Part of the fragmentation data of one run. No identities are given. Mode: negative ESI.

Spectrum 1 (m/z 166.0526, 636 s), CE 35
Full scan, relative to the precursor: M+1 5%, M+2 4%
79.956 34
80.964 3
166.053 100

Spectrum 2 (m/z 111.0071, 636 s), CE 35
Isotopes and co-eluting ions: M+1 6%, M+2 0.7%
67.017 65
83.012 3
111.007 100

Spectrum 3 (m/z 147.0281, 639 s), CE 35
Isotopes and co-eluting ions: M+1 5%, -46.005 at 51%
57.033 6
59.012 5
76.990 4
85.028 61
87.007 100
101.022 3
103.038 10
128.984 25
129.017 18
147.028 65

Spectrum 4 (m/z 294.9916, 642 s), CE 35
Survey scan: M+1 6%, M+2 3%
85.028 2
111.007 100
129.018 3
136.987 3
138.986 5
154.997 12
155.014 3
199.004 8
294.992 5

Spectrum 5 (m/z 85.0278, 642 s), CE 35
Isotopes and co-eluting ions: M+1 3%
57.315 2
57.399 1
60.915 2
73.224 2
82.153 2
85.028 100

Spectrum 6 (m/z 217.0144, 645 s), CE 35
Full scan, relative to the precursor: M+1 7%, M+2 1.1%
85.028 3
111.007 100
129.018 8
154.997 4
217.015 12

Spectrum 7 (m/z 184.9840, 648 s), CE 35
67.074 10
78.957 21
96.968 48
114.956 43
115.919 100
135.943 47
141.090 17
160.976 14

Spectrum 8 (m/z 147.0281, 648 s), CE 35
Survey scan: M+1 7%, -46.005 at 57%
74.992 82
82.801 82
101.626 100
121.956 91
134.208 77

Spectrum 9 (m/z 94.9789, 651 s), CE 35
76.968 100
94.979 48

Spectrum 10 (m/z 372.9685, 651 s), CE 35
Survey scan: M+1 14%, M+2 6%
85.028 6
111.007 100
129.017 4
154.997 12
155.013 4
173.009 3
198.953 15
199.005 5
216.963 4

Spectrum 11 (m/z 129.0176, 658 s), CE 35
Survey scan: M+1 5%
58.992 44
68.994 53
85.028 100
100.904 2
129.017 8

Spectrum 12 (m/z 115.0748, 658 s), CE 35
62.007 5
63.914 5
71.012 44
71.048 18
115.075 100

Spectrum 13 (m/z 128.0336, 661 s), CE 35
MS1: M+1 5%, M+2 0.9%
79.956 1
82.028 4
84.044 1
85.095 1
128.034 100

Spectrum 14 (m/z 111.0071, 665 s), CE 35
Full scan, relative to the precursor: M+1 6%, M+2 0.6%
57.033 14
68.994 100
69.033 12
77.893 13
85.028 22

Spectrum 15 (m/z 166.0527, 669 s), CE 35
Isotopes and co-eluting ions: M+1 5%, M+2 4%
79.956 33
80.964 3
166.053 100

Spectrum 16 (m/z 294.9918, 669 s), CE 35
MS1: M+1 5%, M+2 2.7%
85.028 3
111.007 100
129.018 6
136.986 8
138.986 8
154.997 15
155.014 4
199.004 14
294.992 4

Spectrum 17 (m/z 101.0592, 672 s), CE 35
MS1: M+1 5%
52.006 1
56.994 3
57.033 3
59.012 2
60.991 3
71.012 6
74.992 13
101.059 100

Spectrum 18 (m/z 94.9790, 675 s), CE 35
76.968 100
94.979 49

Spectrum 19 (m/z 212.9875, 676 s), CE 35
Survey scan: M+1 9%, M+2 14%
72.991 7
74.992 10
86.968 9
87.007 18
99.007 7
117.018 7
125.008 17
126.987 100
141.003 19
144.998 23

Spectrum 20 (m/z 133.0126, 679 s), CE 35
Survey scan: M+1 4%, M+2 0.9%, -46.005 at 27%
71.012 41
72.992 9
87.007 2
89.023 7
115.002 100
115.919 2
133.012 38

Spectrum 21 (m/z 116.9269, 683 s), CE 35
73.028 7
90.970 2
99.007 1
99.924 21
116.927 100

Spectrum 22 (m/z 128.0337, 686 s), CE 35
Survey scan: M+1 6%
61.011 1
70.001 1
79.956 1
82.028 3
120.918 1
128.034 100

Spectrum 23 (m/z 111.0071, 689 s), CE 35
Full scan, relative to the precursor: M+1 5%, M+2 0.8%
54.011 2
58.054 2
64.025 2
67.017 43
83.012 4
109.112 2
111.007 100

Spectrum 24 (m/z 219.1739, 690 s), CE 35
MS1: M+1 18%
60.890 1
219.174 100

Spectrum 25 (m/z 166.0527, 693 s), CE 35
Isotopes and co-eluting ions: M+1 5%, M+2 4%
79.956 35
80.964 3
166.053 100

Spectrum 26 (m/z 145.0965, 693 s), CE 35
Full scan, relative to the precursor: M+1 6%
63.088 1
83.049 1
100.924 1
101.059 1
101.070 1
126.987 3
127.049 3
128.034 1
140.125 1
145.097 100

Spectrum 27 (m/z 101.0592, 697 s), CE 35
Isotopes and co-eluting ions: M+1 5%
56.938 1
56.994 3
57.033 2
57.066 1
60.992 3
71.012 3
73.028 3
74.992 12
101.059 100

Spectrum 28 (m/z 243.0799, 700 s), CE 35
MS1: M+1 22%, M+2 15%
53.910 6
55.949 7
74.992 21
128.825 9
145.097 100
223.053 9
243.080 13

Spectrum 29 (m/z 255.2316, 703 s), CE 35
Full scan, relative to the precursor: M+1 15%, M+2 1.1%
78.929 2
78.957 3
110.114 1
115.927 3
140.096 1
255.232 100

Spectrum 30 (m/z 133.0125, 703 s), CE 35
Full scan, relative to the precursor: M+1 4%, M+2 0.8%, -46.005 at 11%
71.012 42
72.992 10
89.023 8
115.002 100
115.919 3
133.013 39

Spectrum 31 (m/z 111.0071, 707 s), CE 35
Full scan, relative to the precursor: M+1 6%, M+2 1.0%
57.048 12
61.797 11
68.994 100
78.671 13
80.746 13
85.028 30

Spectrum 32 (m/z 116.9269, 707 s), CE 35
73.028 3
90.970 1
99.924 21
116.927 100

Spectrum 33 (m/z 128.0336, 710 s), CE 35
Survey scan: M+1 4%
73.027 2
79.956 6
82.028 3
83.092 1
128.034 100

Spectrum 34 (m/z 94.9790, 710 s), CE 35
76.968 100
94.979 47

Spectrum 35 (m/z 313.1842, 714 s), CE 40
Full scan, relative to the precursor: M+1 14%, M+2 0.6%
145.097 100

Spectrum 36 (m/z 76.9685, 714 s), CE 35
58.970 1
76.968 100

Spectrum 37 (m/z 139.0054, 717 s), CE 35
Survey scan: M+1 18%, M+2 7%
73.028 33
77.907 10
78.957 100
113.933 26
120.070 10

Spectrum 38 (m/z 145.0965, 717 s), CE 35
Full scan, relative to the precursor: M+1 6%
101.059 1
127.049 1
145.096 100

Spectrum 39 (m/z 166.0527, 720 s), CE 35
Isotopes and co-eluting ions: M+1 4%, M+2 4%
79.956 34
80.964 3
166.053 100

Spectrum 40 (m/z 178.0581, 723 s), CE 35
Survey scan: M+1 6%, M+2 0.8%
71.012 23
87.007 100
88.961 18
99.007 31
101.023 24
117.017 22
125.022 26
126.054 18
161.044 64
173.989 16

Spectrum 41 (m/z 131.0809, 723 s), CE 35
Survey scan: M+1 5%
83.060 1
87.043 1
113.070 1
114.054 1
131.081 100

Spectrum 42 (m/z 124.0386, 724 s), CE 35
53.969 91
57.608 100
79.866 90
83.864 88
88.711 90
109.775 98

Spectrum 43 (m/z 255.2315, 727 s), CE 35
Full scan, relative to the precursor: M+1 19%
51.550 1
73.704 1
74.627 1
78.957 3
97.628 2
104.637 2
192.990 2
255.232 100

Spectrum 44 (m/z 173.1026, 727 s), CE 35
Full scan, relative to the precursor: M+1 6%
131.081 100
154.946 3
156.076 3
173.103 5

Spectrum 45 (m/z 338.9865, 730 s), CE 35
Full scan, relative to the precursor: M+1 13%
78.957 51
95.997 10
96.968 100
241.009 21
306.695 10

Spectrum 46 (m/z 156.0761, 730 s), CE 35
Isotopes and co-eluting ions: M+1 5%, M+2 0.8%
67.029 5
92.049 3
106.021 2
110.071 4
112.086 7
114.054 93
156.076 100

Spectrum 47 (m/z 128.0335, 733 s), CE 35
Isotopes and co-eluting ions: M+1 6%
79.956 4
82.028 4
83.003 2
128.034 100

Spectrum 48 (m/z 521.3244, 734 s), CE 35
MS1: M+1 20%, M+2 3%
131.081 29
156.076 3
173.103 100

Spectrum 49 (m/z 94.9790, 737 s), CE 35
76.968 100
94.979 45

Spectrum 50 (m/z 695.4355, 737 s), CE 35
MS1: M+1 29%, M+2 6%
131.081 13
143.998 3
173.103 100
232.153 3
537.677 4

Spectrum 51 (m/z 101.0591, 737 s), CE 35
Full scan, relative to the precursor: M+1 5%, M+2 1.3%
56.994 4
60.991 2
71.012 3
73.028 2
74.992 10
101.059 100

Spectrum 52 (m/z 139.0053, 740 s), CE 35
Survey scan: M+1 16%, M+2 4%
73.028 46
78.957 100
113.933 14
124.061 14
126.133 12

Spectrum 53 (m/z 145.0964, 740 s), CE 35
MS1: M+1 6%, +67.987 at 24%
54.955 1
60.012 1
83.048 1
99.079 1
100.924 1
101.059 2
127.050 3
128.034 2
145.096 100

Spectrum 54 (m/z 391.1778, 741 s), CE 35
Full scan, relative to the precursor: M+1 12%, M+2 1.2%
96.969 2
131.081 10
173.103 9
178.058 100
195.085 23
196.057 4
220.068 6
354.122 2
357.113 21

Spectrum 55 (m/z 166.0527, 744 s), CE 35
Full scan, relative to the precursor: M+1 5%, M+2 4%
79.956 35
80.964 3
166.053 100

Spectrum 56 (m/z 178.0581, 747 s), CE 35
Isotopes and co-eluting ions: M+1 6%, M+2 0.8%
71.012 20
78.957 20
87.007 100
89.023 23
90.922 42
108.933 23
117.018 21
134.911 20
156.919 33
161.044 65

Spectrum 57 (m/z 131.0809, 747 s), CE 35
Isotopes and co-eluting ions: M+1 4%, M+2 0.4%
53.898 1
65.084 1
76.921 1
77.105 1
85.028 1
87.007 1
87.043 1
113.070 1
131.081 100

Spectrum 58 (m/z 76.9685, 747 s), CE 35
58.970 1
76.968 100

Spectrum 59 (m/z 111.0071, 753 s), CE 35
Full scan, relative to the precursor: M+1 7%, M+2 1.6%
51.005 10
54.490 11
65.204 12
68.994 100
84.308 13
85.028 23

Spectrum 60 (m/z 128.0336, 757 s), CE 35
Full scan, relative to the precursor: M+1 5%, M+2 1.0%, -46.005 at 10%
66.022 2
79.956 5
82.028 3
91.010 2
128.034 100

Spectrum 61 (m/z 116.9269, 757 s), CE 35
73.028 2
90.970 1
99.924 21
116.927 100

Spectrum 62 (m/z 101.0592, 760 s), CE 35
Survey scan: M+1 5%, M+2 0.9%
56.994 4
60.991 4
71.012 7
73.028 2
74.992 30
101.059 100

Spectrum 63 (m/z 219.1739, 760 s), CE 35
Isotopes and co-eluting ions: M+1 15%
62.979 1
117.975 1
145.066 1
219.174 100

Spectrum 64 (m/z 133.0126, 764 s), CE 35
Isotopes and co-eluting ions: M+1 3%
71.012 39
72.992 8
87.007 2
89.023 8
115.002 100
115.919 4
133.013 37

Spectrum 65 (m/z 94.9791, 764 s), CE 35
76.968 100
94.979 47

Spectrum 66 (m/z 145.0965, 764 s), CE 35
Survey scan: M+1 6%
83.049 2
88.924 1
100.924 2
101.059 3
127.050 4
128.034 2
145.096 100

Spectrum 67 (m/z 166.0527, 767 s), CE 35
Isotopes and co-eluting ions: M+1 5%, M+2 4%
79.956 34
80.964 3
166.053 100

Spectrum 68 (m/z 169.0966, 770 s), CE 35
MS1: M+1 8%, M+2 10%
68.013 4
71.012 8
87.007 6
111.127 4
125.095 10
126.987 8
169.097 100

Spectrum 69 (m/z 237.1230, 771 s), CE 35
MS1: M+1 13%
57.979 3
89.119 3
112.111 3
116.877 3
193.133 12
237.123 100

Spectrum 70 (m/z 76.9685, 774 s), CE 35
75.961 6
76.968 100
76.990 1

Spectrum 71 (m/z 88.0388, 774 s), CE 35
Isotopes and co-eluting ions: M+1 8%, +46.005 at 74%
51.775 2
52.973 2
61.504 3
63.942 3
69.485 3
88.039 100

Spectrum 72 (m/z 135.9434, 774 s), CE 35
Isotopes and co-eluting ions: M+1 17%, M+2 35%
55.943 2
102.117 3
109.940 100
135.943 67

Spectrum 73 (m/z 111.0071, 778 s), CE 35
57.033 14
68.994 100
69.033 21
76.968 15
85.028 21
92.057 21

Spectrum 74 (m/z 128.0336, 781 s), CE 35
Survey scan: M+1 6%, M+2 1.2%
50.949 2
77.998 2
79.956 4
82.028 3
84.936 2
128.034 100

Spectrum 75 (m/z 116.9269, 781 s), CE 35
73.028 2
90.970 1
99.924 22
116.927 100

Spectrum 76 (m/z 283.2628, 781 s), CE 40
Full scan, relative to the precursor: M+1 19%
56.894 4
76.110 5
82.992 5
94.079 5
117.920 5
142.821 5
157.903 5
215.090 6
283.263 100

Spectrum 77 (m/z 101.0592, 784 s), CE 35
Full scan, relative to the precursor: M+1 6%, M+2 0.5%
53.033 1
56.994 5
60.992 3
71.012 5
74.992 30
101.059 100

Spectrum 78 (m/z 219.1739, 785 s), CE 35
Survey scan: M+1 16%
52.987 1
56.947 1
78.957 1
219.174 100

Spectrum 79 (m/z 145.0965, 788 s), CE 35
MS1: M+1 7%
83.048 5
97.114 2
100.924 3
101.059 8
101.862 2
126.988 2
127.049 6
128.033 3
145.096 100

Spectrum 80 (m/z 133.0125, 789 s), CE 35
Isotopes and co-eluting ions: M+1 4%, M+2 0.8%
71.012 45
72.991 10
89.023 8
115.002 100
115.919 3
133.012 36

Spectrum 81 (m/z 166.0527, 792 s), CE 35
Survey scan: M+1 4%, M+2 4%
79.956 34
80.964 3
166.053 100

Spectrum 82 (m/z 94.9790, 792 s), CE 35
76.968 100
94.979 46

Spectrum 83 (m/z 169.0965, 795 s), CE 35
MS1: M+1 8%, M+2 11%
71.012 8
73.986 4
87.007 6
125.095 7
129.013 4
160.069 5
169.097 100

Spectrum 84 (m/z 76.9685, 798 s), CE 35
58.970 1
59.966 1
76.968 100

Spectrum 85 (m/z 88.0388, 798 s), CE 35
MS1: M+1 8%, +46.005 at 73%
52.903 2
64.059 2
78.034 2
88.039 100

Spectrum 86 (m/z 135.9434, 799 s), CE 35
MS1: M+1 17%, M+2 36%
57.917 2
91.114 2
109.940 100
135.943 74

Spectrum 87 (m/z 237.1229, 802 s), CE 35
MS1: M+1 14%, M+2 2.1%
72.065 3
78.957 3
156.043 4
193.132 16
237.123 100

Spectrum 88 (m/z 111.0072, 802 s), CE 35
53.386 11
67.336 11
68.994 100
85.028 28
87.761 12

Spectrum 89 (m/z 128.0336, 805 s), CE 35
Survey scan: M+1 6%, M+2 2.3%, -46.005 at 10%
79.956 4
103.127 2
117.927 2
128.034 100

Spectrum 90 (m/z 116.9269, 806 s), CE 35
73.028 2
90.970 1
99.924 22
116.927 100

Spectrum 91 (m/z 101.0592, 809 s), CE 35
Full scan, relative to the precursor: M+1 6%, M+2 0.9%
56.994 4
60.991 3
71.012 4
73.028 2
74.992 31
101.059 100

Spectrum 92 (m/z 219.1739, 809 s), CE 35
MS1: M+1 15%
78.957 1
105.090 1
219.174 100

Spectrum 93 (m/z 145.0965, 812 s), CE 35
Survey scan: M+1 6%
52.055 2
64.060 2
83.048 4
84.084 2
100.924 4
101.059 7
127.049 8
128.034 3
145.096 100

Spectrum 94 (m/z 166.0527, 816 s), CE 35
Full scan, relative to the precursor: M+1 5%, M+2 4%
79.956 35
80.963 3
166.053 100

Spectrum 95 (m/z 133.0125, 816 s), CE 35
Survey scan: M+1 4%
71.012 39
72.992 8
87.007 3
89.022 8
115.002 100
115.919 4
133.012 44

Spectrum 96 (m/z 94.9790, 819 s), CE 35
76.968 100
94.979 46

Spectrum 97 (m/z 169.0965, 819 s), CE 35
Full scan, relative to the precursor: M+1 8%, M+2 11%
71.012 5
71.977 4
81.951 5
87.007 6
125.095 6
126.987 6
169.097 100

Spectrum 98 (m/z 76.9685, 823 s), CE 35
58.970 1
59.965 1
76.968 100

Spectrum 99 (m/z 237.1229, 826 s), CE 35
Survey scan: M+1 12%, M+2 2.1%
114.844 3
146.127 4
174.990 4
193.132 21
237.123 100

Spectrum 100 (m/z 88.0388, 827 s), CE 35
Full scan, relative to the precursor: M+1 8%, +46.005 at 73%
52.928 2
53.386 2
88.039 100

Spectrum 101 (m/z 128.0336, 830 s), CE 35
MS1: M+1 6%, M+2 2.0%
52.650 2
53.791 2
79.956 2
82.028 3
91.131 3
92.771 3
128.034 100

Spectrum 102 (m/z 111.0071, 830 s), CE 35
50.861 14
57.128 12
68.994 100
69.569 13
70.064 13
85.028 17
86.574 17
90.790 17

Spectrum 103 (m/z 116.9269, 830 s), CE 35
73.028 2
90.970 1
99.924 21
116.927 100

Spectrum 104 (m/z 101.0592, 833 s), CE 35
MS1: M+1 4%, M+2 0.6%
56.994 7
59.012 2
60.991 3
71.012 5
73.028 2
74.992 27
101.059 100

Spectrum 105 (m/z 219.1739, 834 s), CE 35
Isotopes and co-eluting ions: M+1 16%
78.957 1
184.852 1
219.174 100

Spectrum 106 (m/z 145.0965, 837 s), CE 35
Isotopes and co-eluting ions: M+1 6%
74.012 3
83.048 5
101.059 11
119.844 3
124.920 3
127.049 8
128.033 4
145.097 100

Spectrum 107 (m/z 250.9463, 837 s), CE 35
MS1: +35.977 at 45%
92.053 5
214.925 100
232.937 22

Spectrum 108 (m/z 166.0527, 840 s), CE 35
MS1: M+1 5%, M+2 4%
79.956 35
80.964 3
166.053 100

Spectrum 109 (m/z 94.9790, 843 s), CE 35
76.968 100
94.979 47

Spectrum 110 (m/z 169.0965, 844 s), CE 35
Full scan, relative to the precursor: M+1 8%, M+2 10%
66.033 3
71.012 4
81.952 4
82.871 4
90.029 3
90.992 4
125.096 8
126.987 7
169.097 100

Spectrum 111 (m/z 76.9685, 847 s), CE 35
58.970 1
76.968 100

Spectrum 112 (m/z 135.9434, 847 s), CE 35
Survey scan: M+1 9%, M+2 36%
109.940 100
135.943 71

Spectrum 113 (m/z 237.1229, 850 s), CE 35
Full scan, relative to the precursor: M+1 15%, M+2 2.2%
96.067 3
170.190 4
193.133 19
237.123 100

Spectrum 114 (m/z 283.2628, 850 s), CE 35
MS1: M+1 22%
69.070 3
78.957 3
81.965 3
125.980 3
131.867 3
138.835 3
242.983 3
283.263 100

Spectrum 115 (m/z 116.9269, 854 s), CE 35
73.028 1
90.969 1
99.924 21
116.927 100

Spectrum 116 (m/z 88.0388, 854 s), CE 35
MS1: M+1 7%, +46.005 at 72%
51.908 3
53.214 3
81.252 3
88.039 100

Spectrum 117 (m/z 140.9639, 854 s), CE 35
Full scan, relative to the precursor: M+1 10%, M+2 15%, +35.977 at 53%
56.994 3
74.992 100
117.038 2
140.964 4

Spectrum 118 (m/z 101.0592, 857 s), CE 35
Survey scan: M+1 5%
56.994 6
60.992 3
71.012 5
74.992 29
101.059 100

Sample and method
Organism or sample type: Homo sapiens
Acquired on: Thermo Q Exactive Orbitrap
Material: primary NK cells from blood
Treatment: IL-2 and IL-15 stimulation
Time: day 3
Dataset: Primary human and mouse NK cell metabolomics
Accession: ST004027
